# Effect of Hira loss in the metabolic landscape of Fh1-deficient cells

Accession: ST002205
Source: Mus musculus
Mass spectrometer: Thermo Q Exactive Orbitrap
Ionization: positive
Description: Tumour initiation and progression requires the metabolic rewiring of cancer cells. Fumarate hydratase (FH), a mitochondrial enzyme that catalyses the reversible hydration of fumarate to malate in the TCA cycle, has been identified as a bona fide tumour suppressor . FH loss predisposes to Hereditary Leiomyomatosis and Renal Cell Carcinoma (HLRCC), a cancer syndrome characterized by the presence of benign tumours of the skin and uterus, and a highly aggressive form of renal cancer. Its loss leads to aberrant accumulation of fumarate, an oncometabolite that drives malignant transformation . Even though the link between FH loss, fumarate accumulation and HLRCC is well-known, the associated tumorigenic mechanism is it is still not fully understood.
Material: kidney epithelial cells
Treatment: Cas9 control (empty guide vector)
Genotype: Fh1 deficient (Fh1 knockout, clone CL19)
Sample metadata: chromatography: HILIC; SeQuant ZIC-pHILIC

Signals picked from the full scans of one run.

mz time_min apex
127.050 7.61 2.7e5
606.059 7.61 2.7e5
153.066 7.61 2.6e5
289.040 7.61 2.4e5
611.052 7.61 2.3e5
418.552 7.61 2.2e5
472.554 7.61 2.0e5
397.044 7.61 1.9e5
131.047 7.63 7.3e5
88.076 7.63 7.0e5
154.050 7.63 5.6e5
220.118 7.63 3.8e5
181.097 7.63 2.3e5
452.043 7.63 2.2e5
183.086 7.65 2.0e6
287.059 7.65 6.6e5
129.054 7.65 5.1e5
165.076 7.65 4.8e5
303.090 7.65 3.5e5
147.065 7.65 3.5e5
304.086 7.67 1.5e6
373.150 7.67 4.9e5
309.041 7.67 4.3e5
390.177 7.67 4.1e5
200.112 7.67 2.0e5
118.086 7.70 2.0e6
323.174 7.70 1.0e6
141.066 7.70 9.5e5
252.997 7.70 7.3e5
365.206 7.70 7.2e5
166.053 7.70 5.9e5
339.620 7.70 5.0e5
226.107 7.70 4.1e5
520.129 7.70 3.4e5
402.159 7.70 2.7e5
156.102 7.70 2.5e5
388.196 7.70 2.0e5
79.021 7.72 2.2e6
383.217 7.72 2.1e6
257.149 7.72 2.0e6
90.091 7.72 2.0e6
313.175 7.72 6.9e5
228.123 7.72 6.4e5
139.050 7.72 5.8e5
416.155 7.72 5.7e5
286.201 7.72 4.8e5
98.984 7.72 4.7e5
212.060 7.72 3.8e5
140.011 7.72 3.8e5
336.180 7.72 3.8e5
218.102 7.72 2.9e5
318.154 7.72 2.2e5
146.165 7.74 1.5e6
123.055 7.74 1.1e6
212.112 7.74 6.0e5
332.185 7.74 4.6e5
100.076 7.74 4.1e5
147.022 7.74 3.9e5
240.142 7.74 2.8e5
275.258 7.74 2.1e5
428.275 7.76 3.1e5
120.081 7.76 2.9e5
297.159 7.78 3.8e5
243.137 7.78 2.5e5
212.070 7.78 2.3e5
388.253 7.78 2.3e5
262.143 7.80 3.5e5
114.055 7.80 2.6e5
188.092 7.80 2.6e5
271.165 7.80 2.4e5
289.139 7.80 2.4e5
225.123 7.82 2.3e5
228.195 7.82 2.2e5
88.076 7.84 2.0e6
148.097 7.84 9.4e5
142.086 7.84 5.9e5
130.086 7.84 4.9e5
332.999 7.84 4.1e5
156.138 7.84 3.0e5
126.074 7.84 2.8e5
112.076 7.84 2.6e5
374.062 7.84 2.5e5
222.170 7.84 2.4e5
151.086 7.84 2.0e5
167.081 7.84 1.9e5
136.112 7.86 1.3e6
241.154 7.86 1.3e6
328.011 7.86 1.2e6
86.060 7.86 8.4e5
116.070 7.86 8.3e5
276.196 7.86 5.8e5
332.005 7.86 5.0e5
169.097 7.86 3.4e5
177.054 7.86 3.1e5
403.230 7.86 2.5e5
155.081 7.86 2.5e5
285.181 7.86 2.3e5
180.159 7.86 2.3e5
223.096 7.86 2.2e5
170.081 7.86 2.2e5
